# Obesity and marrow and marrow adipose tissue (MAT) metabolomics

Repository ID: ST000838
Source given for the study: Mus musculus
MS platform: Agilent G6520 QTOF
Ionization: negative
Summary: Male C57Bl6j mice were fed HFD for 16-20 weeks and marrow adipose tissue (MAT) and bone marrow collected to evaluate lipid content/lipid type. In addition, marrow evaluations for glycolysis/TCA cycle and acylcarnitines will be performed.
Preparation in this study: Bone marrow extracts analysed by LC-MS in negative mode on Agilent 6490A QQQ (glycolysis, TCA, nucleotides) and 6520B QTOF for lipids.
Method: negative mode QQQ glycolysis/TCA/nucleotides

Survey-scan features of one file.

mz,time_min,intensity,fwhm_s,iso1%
313.910,8.23,1.2e3,31,-
472.251,8.25,9.7e2,21,-
501.269,8.25,9.4e2,9,-
289.914,8.27,1.0e3,20,-
488.274,8.27,8.9e2,11,-
225.080,8.27,7.8e2,16,-
330.086,8.30,9.3e2,22,-
299.205,8.32,1.3e3,31,-
230.918,8.32,1.1e3,152,-
265.148,8.32,9.0e2,19,-
346.099,8.33,9.2e2,8,-
253.220,8.33,9.1e2,15,-
343.109,8.33,8.2e2,28,-
259.924,8.35,1.0e3,126,-
164.840,8.35,8.3e2,19,-
92.929,8.37,1.6e3,128,-
177.039,8.37,1.4e3,11,-
275.108,8.37,1.2e3,31,-
257.927,8.37,1.0e3,27,-
290.904,8.37,8.5e2,6,-
177.043,8.40,1.6e3,60,-
587.351,8.40,9.1e2,51,-
337.901,8.40,8.7e2,131,-
275.056,8.42,1.0e3,61,-
415.180,8.42,8.5e2,63,-
233.045,8.45,1.5e3,11,-
116.965,8.47,1.6e3,106,-
195.036,8.47,1.0e3,121,-
150.888,8.47,1.0e3,117,-
367.068,8.47,7.8e2,29,-
230.989,8.48,1.0e3,60,-
501.267,8.50,1.1e3,38,-
303.234,8.50,9.0e2,11,-
250.044,8.52,1.6e3,23,-
503.274,8.52,1.2e3,56,-
444.236,8.52,7.9e2,12,-
372.138,8.53,1.1e3,116,-
461.273,8.53,9.3e2,17,-
513.288,8.53,8.2e2,7,-
299.204,8.57,1.3e3,42,22
472.255,8.57,9.9e2,10,-
517.281,8.58,8.4e2,18,-
263.058,8.62,1.6e3,115,-
326.025,8.62,1.4e3,33,-
291.102,8.62,8.5e2,16,-
328.021,8.62,8.0e2,27,-
233.047,8.63,1.4e3,10,-
317.096,8.63,1.3e3,40,-
198.958,8.63,1.1e3,96,-
367.062,8.63,8.8e2,11,-
268.804,8.63,8.1e2,18,-
318.067,8.65,9.9e2,19,-
473.265,8.67,8.3e2,6,-
501.261,8.68,1.0e3,10,-
325.183,8.70,7.6e2,9,-
332.920,8.72,1.2e3,63,-
472.247,8.72,1.0e3,31,-
311.172,8.72,8.8e2,26,-
171.139,8.73,1.3e3,159,-
177.040,8.73,1.2e3,7,-
253.012,8.75,1.2e3,8,-
531.289,8.75,7.8e2,51,-
180.993,8.78,9.5e2,40,-
303.236,8.78,8.1e2,35,-
291.106,8.78,7.7e2,7,-
212.931,8.80,1.0e3,44,-
515.280,8.80,8.4e2,11,-
415.182,8.82,8.1e2,52,-
265.149,8.82,8.0e2,41,-
253.009,8.83,1.1e3,7,-
330.978,8.86,1.6e3,74,-
366.890,8.88,1.2e3,24,-
290.909,8.88,1.1e3,35,-
458.229,8.88,7.8e2,12,-
251.037,8.88,7.6e2,16,-
289.089,8.90,7.8e2,12,-
318.070,8.91,9.8e2,26,-
389.124,8.93,1.5e3,56,-
488.272,8.95,1.0e3,25,-
176.985,8.95,8.9e2,82,-
390.134,8.95,7.7e2,14,-
250.043,8.96,1.6e3,7,-
211.065,8.96,8.1e2,11,-
289.914,8.98,1.2e3,34,-
502.258,8.98,1.1e3,67,-
367.064,8.98,9.1e2,52,-
473.268,8.98,7.7e2,8,-
343.108,9.00,8.3e2,19,-
315.116,9.00,8.0e2,23,-
335.906,9.00,7.8e2,83,-
253.219,9.01,1.0e3,30,-
122.969,9.01,9.3e2,76,-
503.279,9.03,1.2e3,25,-
501.263,9.05,1.1e3,20,-
513.295,9.06,1.1e3,52,-
313.911,9.06,1.0e3,15,-
297.029,9.06,9.7e2,9,-
346.096,9.08,1.1e3,50,-
471.253,9.08,8.7e2,45,-
270.906,9.08,8.0e2,12,-
